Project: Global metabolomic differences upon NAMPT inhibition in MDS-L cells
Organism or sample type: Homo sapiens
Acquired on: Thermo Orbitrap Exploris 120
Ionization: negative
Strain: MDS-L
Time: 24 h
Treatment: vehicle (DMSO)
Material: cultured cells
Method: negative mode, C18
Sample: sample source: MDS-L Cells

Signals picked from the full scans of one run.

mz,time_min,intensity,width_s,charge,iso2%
384.718,0.66,4.0e6,2,-,-
444.674,0.66,3.9e6,2,-,-
500.635,0.66,3.9e6,2,-,-
442.677,0.66,3.7e6,2,-,-
386.715,0.66,3.7e6,2,-,-
330.754,0.66,3.5e6,1,-,-
284.775,0.66,3.4e6,1,-,-
558.594,0.66,3.3e6,1,-,-
794.423,0.66,3.1e6,1,1,83
446.671,0.66,2.8e6,2,-,-
620.547,0.66,2.6e6,1,1,55
564.585,0.66,2.4e6,1,-,-
618.550,0.66,2.3e6,1,-,-
792.425,0.66,2.1e6,1,-,-
382.721,0.66,2.0e6,1,-,-
352.783,0.66,2.0e6,2,-,-
388.712,0.66,2.0e6,2,-,-
410.742,0.66,1.8e6,2,-,-
294.825,0.66,1.8e6,2,-,-
678.505,0.66,1.8e6,1,1,67
798.417,0.66,1.7e6,1,-,-
506.627,0.66,1.7e6,1,-,-
440.680,0.66,1.6e6,2,-,-
648.528,0.66,1.5e6,1,-,-
350.786,0.66,1.5e6,2,-,-
676.508,0.66,1.5e6,1,-,-
812.394,0.66,1.4e6,1,-,-
214.836,0.66,1.4e6,2,-,-
274.792,0.66,1.4e6,1,-,-
498.638,0.66,1.4e6,1,-,-
810.397,0.66,1.3e6,1,-,-
578.562,0.66,1.2e6,1,-,-
647.529,0.66,1.2e6,1,-,-
518.607,0.66,1.2e6,1,-,-
616.553,0.66,1.2e6,1,-,-
342.734,0.66,1.2e6,1,-,-
108.902,0.66,1.2e6,1,-,-
576.565,0.66,1.2e6,1,-,-
408.745,0.66,1.1e6,2,-,-
566.582,0.66,1.1e6,1,-,-
556.597,0.66,1.1e6,1,-,-
574.602,0.66,1.1e6,1,-,-
354.780,0.66,9.6e5,2,-,-
545.622,0.66,9.6e5,1,-,-
626.537,0.66,9.4e5,1,-,-
520.604,0.66,9.2e5,1,-,-
661.539,0.66,9.2e5,1,-,-
808.400,0.66,9.2e5,1,-,-
617.551,0.66,9.0e5,1,-,-
332.751,0.66,8.8e5,1,-,-
760.491,0.66,8.2e5,1,-,-
662.539,0.66,7.5e5,1,-,-
513.647,0.66,7.3e5,1,-,-
546.621,0.66,7.2e5,1,-,-
462.645,0.66,7.0e5,1,-,-
674.511,0.66,6.9e5,1,-,-
589.570,0.66,6.7e5,1,-,-
508.624,0.66,6.4e5,1,-,-
639.549,0.66,6.3e5,1,-,-
721.495,0.66,6.2e5,1,1,-
226.816,0.66,6.0e5,1,-,-
748.477,0.66,4.3e5,1,-,-
286.772,0.66,2.4e6,1,-,-
282.778,0.66,2.0e6,1,-,-
236.866,0.66,1.9e6,2,-,-
574.568,0.66,1.2e6,1,-,-
344.731,0.66,1.2e6,1,-,-
408.763,0.66,1.1e6,1,-,-
400.692,0.66,9.6e5,1,-,-
402.689,0.66,8.1e5,1,-,-
110.899,0.66,7.3e5,2,-,-
288.769,0.66,6.9e5,1,-,-
296.822,0.66,6.8e5,2,-,-
510.666,0.66,5.6e5,1,-,-
292.845,0.67,1.0e7,1,-,-
290.848,0.67,8.9e6,1,-,-
215.033,0.67,7.5e6,2,-,-
294.842,0.67,5.3e6,1,-,-
278.830,0.67,4.9e6,1,-,-
276.833,0.67,4.0e6,1,-,-
234.887,0.67,3.9e6,1,-,-
232.890,0.67,3.6e6,1,-,-
350.804,0.67,3.5e6,1,-,-
280.827,0.67,2.9e6,1,-,-
348.807,0.67,2.3e6,1,-,-
217.030,0.67,2.2e6,2,-,-
352.801,0.67,2.1e6,1,-,-
218.874,0.67,1.7e6,1,-,-
490.766,0.67,1.6e6,1,-,-
468.718,0.67,1.5e6,1,-,-
220.871,0.67,1.5e6,1,-,-
432.807,0.67,1.4e6,1,-,-
466.721,0.67,1.4e6,1,-,-
296.840,0.67,1.3e6,1,-,-
336.788,0.67,1.3e6,1,-,-
410.760,0.67,1.1e6,1,-,-
146.983,0.67,9.1e5,2,-,-
308.819,0.67,8.3e5,1,-,-
102.957,0.67,1.1e7,3,-,-
316.890,0.67,7.4e6,1,1,-
314.893,0.67,7.3e6,1,-,-
256.934,0.67,5.2e6,2,-,-
396.896,0.67,4.6e6,1,-,-
398.893,0.67,3.6e6,2,-,-
104.954,0.67,3.6e6,1,-,-
258.931,0.67,3.6e6,2,-,-
374.848,0.67,3.4e6,1,-,-
302.874,0.67,2.9e6,1,-,-
300.877,0.67,2.9e6,1,-,-
372.851,0.67,2.7e6,1,-,-
89.024,0.67,2.5e6,2,-,-
382.880,0.67,1.9e6,1,-,-
242.918,0.67,1.9e6,2,-,-
384.877,0.67,1.8e6,1,-,-
514.810,0.67,1.7e6,1,-,-
538.854,0.67,1.6e6,1,-,-
456.851,0.67,1.5e6,1,-,-
244.915,0.67,1.4e6,1,-,-
454.854,0.67,1.2e6,1,-,-
656.769,0.67,1.2e6,1,-,-
654.772,0.67,1.1e6,1,-,-
516.807,0.67,1.1e6,1,-,-
316.872,0.67,1.1e6,2,-,-
236.884,0.67,1.0e6,1,-,-
596.813,0.67,9.9e5,1,-,-
244.898,0.67,8.8e5,3,-,-
458.849,0.67,8.7e5,1,-,-
176.928,0.67,8.4e5,1,-,-
536.857,0.67,8.4e5,2,-,-
310.906,0.67,8.3e5,1,-,-
500.794,0.67,7.5e5,1,-,-
306.077,0.67,6.9e5,1,-,-
524.839,0.67,6.8e5,1,-,-
318.869,0.67,6.8e5,2,-,-
442.836,0.67,6.8e5,1,-,-
414.867,0.67,6.6e5,1,-,-
332.864,0.67,6.3e5,1,-,-
440.839,0.67,6.1e5,1,-,-
384.859,0.67,5.7e5,2,-,-
594.816,0.67,5.3e5,1,-,-
386.874,0.67,5.2e5,1,-,-
160.915,0.67,5.0e5,1,-,-
260.928,0.67,4.7e5,2,-,-
118.970,0.68,1.3e7,6,1,-
338.937,0.68,8.7e6,3,1,69
420.940,0.68,5.7e6,5,1,66
348.966,0.68,5.5e6,6,-,-
324.922,0.68,3.6e6,2,-,-
406.925,0.68,2.8e6,2,-,-
326.919,0.68,2.7e6,1,-,-
258.913,0.68,2.3e6,5,-,-
408.922,0.68,1.7e6,2,-,-
478.899,0.68,1.7e6,2,-,-
480.896,0.68,1.7e6,2,-,-
400.890,0.68,1.3e6,2,-,-
342.931,0.68,1.0e6,2,-,-
464.883,0.68,9.6e5,2,-,-
398.875,0.68,9.3e5,3,-,-
466.880,0.68,8.5e5,1,-,-
436.914,0.68,7.7e5,5,-,-
424.934,0.68,7.7e5,2,-,-
480.878,0.68,7.3e5,4,-,-
702.861,0.68,6.9e5,3,-,-
540.852,0.68,6.0e5,2,-,-
252.947,0.68,5.8e5,2,-,-
700.864,0.68,5.4e5,2,-,-
622.855,0.68,5.3e5,3,-,-
296.953,0.68,5.3e5,6,-,-
236.931,0.68,5.1e5,4,-,-
458.831,0.68,5.0e5,1,-,-
394.906,0.68,5.0e5,1,-,-
312.903,0.68,5.0e5,1,-,-
392.909,0.68,4.4e5,2,-,-
184.960,0.68,7.2e5,4,-,-
416.953,0.68,7.2e5,4,-,-
502.943,0.69,2.5e6,6,1,63
104.954,0.69,2.4e6,4,-,-
112.986,0.69,1.9e6,4,-,-
198.075,0.69,1.7e6,1,-,-
488.928,0.69,1.2e6,3,-,-
490.925,0.69,7.9e5,4,-,-
548.883,0.69,7.3e5,2,-,-
572.928,0.69,6.8e5,3,-,-
362.081,0.69,6.5e5,1,-,-
342.913,0.69,5.9e5,5,-,-
400.872,0.69,5.6e5,5,-,-
116.072,0.69,5.5e5,1,-,-
194.989,0.69,5.1e5,3,-,-
562.882,0.69,4.9e5,4,-,-
630.886,0.69,4.5e5,2,-,-
482.875,0.69,4.4e5,3,-,-
212.090,0.69,4.4e6,1,-,-
130.087,0.69,2.4e6,1,-,-
358.995,0.69,1.8e6,5,-,-
188.046,0.69,1.7e6,1,-,-
584.947,0.69,1.6e6,6,1,70
440.998,0.69,1.1e6,4,-,-
164.957,0.69,1.0e6,5,-,-
376.097,0.69,9.9e5,1,-,-
334.950,0.69,9.9e5,3,-,-
644.902,0.69,8.0e5,3,-,-
326.901,0.69,7.8e5,4,-,-
642.905,0.69,7.5e5,4,-,-
424.917,0.69,7.2e5,4,-,-
408.904,0.69,6.6e5,4,-,-
129.056,0.69,5.8e5,1,-,-
724.908,0.69,5.1e5,4,-,-
498.957,0.69,4.6e5,3,-,-
518.917,0.69,4.5e5,6,-,-
564.896,0.69,4.1e5,2,-,-
280.979,0.70,9.5e6,6,1,37
430.969,0.70,3.1e6,6,1,35
350.963,0.70,1.5e6,6,-,-
422.920,0.70,1.4e6,6,-,-
528.985,0.70,1.4e6,7,-,-
350.945,0.70,1.4e6,5,-,-
239.077,0.70,1.2e6,3,-,-
200.973,0.70,9.6e5,6,-,-
504.923,0.70,9.5e5,6,-,-
570.931,0.70,8.3e5,4,-,-
652.934,0.70,5.8e5,3,-,-
298.932,0.70,4.9e5,6,-,-
116.973,0.70,3.9e7,6,1,-
362.982,0.70,1.3e7,7,1,32
96.970,0.70,1.1e7,6,-,-
291.007,0.70,9.2e6,11,1,3
373.010,0.70,9.0e6,12,1,2
444.985,0.70,7.9e6,6,-,-
282.958,0.70,4.6e6,6,-,-
198.976,0.70,2.8e6,6,-,-
260.976,0.70,2.8e6,6,-,-
209.004,0.70,2.7e6,12,1,-
512.972,0.70,1.9e6,6,1,-
340.916,0.70,1.7e6,6,-,-
268.942,0.70,1.6e6,5,-,-
594.975,0.70,1.3e6,6,1,-
666.950,0.70,1.2e6,5,-,-
378.956,0.70,9.0e5,6,-,-
523.001,0.70,7.8e5,4,-,-
260.910,0.70,7.6e5,5,-,-
246.960,0.70,7.0e5,5,-,-
668.947,0.70,6.7e5,6,-,-
586.926,0.70,6.6e5,5,-,-
676.978,0.70,6.6e5,6,-,-
666.866,0.70,5.7e5,5,-,-
600.921,0.70,4.1e5,5,-,-
100.934,0.70,4.1e5,2,-,-
127.001,0.70,1.8e7,12,-,-
364.961,0.70,3.2e6,6,1,-
276.992,0.70,1.1e6,4,-,-
460.959,0.70,9.3e5,6,-,-
124.002,0.70,4.5e5,12,-,-
514.951,0.70,4.3e5,6,-,-
446.964,0.71,1.8e6,6,1,-
432.948,0.71,7.5e5,6,-,-
726.905,0.71,4.8e5,5,-,-
380.935,0.71,4.1e5,6,-,-
526.988,0.71,4.5e6,6,-,-
178.973,0.71,4.4e6,6,-,-
446.982,0.71,2.6e6,6,-,-
445.988,0.71,9.6e5,6,-,-
200.955,0.71,9.3e5,6,-,-
748.952,0.71,5.0e5,6,-,-
806.911,0.71,4.2e5,4,-,-
462.956,0.72,4.1e5,6,-,-
78.959,0.72,1.6e6,6,-,-
514.969,0.73,5.5e5,6,-,-
772.913,0.74,4.7e5,5,-,-
608.908,0.75,7.8e5,5,-,-
542.962,0.75,6.7e5,7,-,-
526.905,0.75,4.6e5,5,-,-
527.991,0.76,6.7e5,6,-,-
484.978,0.76,5.1e5,5,-,-
320.971,0.76,9.2e5,5,-,-
468.946,0.76,5.3e5,5,-,-
608.991,0.77,2.6e6,6,1,35
690.994,0.77,1.4e6,6,1,27
632.952,0.77,9.1e5,4,1,-
690.911,0.77,7.3e5,5,-,-
610.970,0.77,6.9e5,6,-,-
528.967,0.77,1.1e6,7,1,-
402.974,0.77,8.6e5,5,-,-
550.949,0.77,8.0e5,5,-,-
624.965,0.77,6.2e5,6,-,-
878.961,0.77,5.1e5,4,-,-
714.955,0.78,7.9e5,6,1,16
796.958,0.78,7.6e5,4,-,-
772.996,0.78,5.5e5,10,-,-
166.994,0.79,4.6e5,4,-,-
455.014,0.80,6.6e6,11,-,-
345.016,0.80,5.4e6,6,1,-
537.017,0.80,4.7e6,6,1,3
427.019,0.80,4.1e6,5,1,-
99.006,0.80,4.1e6,8,1,-
574.994,0.80,3.1e6,5,1,-
485.003,0.80,2.7e6,6,-,-
567.006,0.80,2.5e6,5,-,-
701.023,0.80,1.5e6,6,-,-
320.997,0.80,1.4e6,8,-,-
797.041,0.80,1.3e6,5,-,-
731.013,0.80,9.5e5,5,1,-
560.978,0.80,8.5e5,6,-,-
495.006,0.80,8.5e5,5,-,-
478.975,0.80,7.3e5,5,-,-
442.993,0.80,6.3e5,6,-,-
360.989,0.80,5.8e5,6,-,-
614.986,0.80,5.8e5,6,-,-
305.023,0.80,3.8e7,11,1,2
387.026,0.80,3.6e7,11,1,2
469.029,0.80,2.4e7,11,-,-
551.032,0.80,1.6e7,7,1,3
633.035,0.80,8.6e6,6,1,5
181.009,0.80,3.9e6,7,1,-
263.012,0.80,3.1e6,7,1,-
619.020,0.80,3.0e6,6,1,6
403.000,0.80,2.6e6,7,1,8
509.022,0.80,2.4e6,5,1,-
410.987,0.80,2.1e6,6,1,-
492.991,0.80,2.0e6,6,-,-
649.010,0.80,1.9e6,5,-,-
331.000,0.80,1.3e6,6,-,-
413.003,0.80,1.2e6,5,1,-
591.025,0.80,9.9e5,4,1,-
642.981,0.80,8.2e5,5,-,-
724.984,0.80,7.7e5,5,-,-
388.984,0.80,7.5e5,6,-,-
879.044,0.80,7.0e5,5,1,-
128.005,0.80,6.7e5,7,-,-
248.997,0.80,5.9e5,6,-,-
696.989,0.80,5.4e5,5,-,-
762.961,0.80,5.1e5,5,1,-
888.990,0.80,5.1e5,5,-,-
661.970,0.80,4.7e5,5,-,-
778.992,0.80,4.2e5,6,-,-
739.000,0.81,2.0e6,5,1,-
668.977,0.81,5.5e5,4,2,-
627.976,0.81,5.5e5,4,-,-
664.984,0.81,5.1e5,4,-,-
532.983,0.81,4.2e5,6,-,-
586.974,0.81,4.1e5,4,-,-
141.017,0.81,1.1e8,12,1,1
223.020,0.81,1.6e7,11,1,-
656.997,0.81,2.5e6,5,1,-
212.090,0.81,1.0e6,2,-,-
113.022,0.81,9.8e5,5,-,-
903.006,0.81,9.8e5,4,-,-
130.087,0.81,6.6e5,2,-,-
78.919,0.81,6.5e5,99,-,-
709.979,0.81,5.8e5,3,1,-
84.991,0.81,4.7e5,11,-,-
836.976,0.81,4.2e5,5,1,-
524.996,0.81,4.2e5,6,-,-
715.039,0.82,4.5e6,6,1,5
470.033,0.82,3.2e6,11,1,-
456.017,0.82,8.3e5,6,-,-
697.998,0.82,7.3e5,4,-,-
470.987,0.82,6.8e5,6,-,-
806.987,0.82,6.6e5,4,1,-
649.989,0.82,5.1e5,4,2,-
780.001,0.82,5.1e5,4,-,-
783.026,0.82,5.0e5,5,-,-
791.982,0.82,5.0e5,4,-,-
605.004,0.82,5.0e5,6,-,-
850.024,0.82,4.5e5,3,-,-
702.026,0.82,4.5e5,5,-,-
731.992,0.82,4.2e5,5,-,-
680.958,0.82,4.1e5,5,1,-
862.004,0.82,4.1e5,4,-,-
634.994,0.82,8.2e5,5,-,-
844.964,0.82,5.3e5,4,-,-
926.967,0.82,5.3e5,4,1,-
821.003,0.83,1.5e6,5,1,-
702.971,0.83,4.5e5,3,-,-
568.010,0.84,4.4e5,5,-,-
746.987,0.84,4.1e5,4,-,-
615.995,0.84,7.0e5,4,-,-
552.991,0.85,8.5e5,6,-,-
672.971,0.85,6.0e5,5,-,-
754.974,0.85,5.3e5,5,-,-
126.965,0.85,9.9e5,1,-,-
590.968,0.86,6.8e5,6,-,-
508.964,0.86,5.2e5,6,-,-
156.991,0.87,9.6e5,9,-,-
396.972,0.87,5.2e5,8,1,-
246.981,0.88,1.1e6,5,1,-
126.965,0.88,9.6e5,59,-,-
328.984,0.88,9.4e5,4,1,-
130.087,0.91,7.0e5,2,1,-
96.970,0.93,2.1e6,27,-,-
134.895,1.05,4.2e5,18,-,-
83.025,1.11,6.4e5,53,-,-
217.003,1.21,9.5e5,25,1,-
98.025,1.30,4.1e5,61,-,-
236.971,1.74,6.4e5,53,-,-
241.083,1.74,4.3e5,1,1,-
235.974,1.76,1.8e6,54,1,-
234.976,1.76,1.7e6,52,-,-
261.134,1.77,4.6e5,1,-,-
168.989,1.78,3.7e6,1,-,-
212.979,1.78,1.9e6,1,-,-
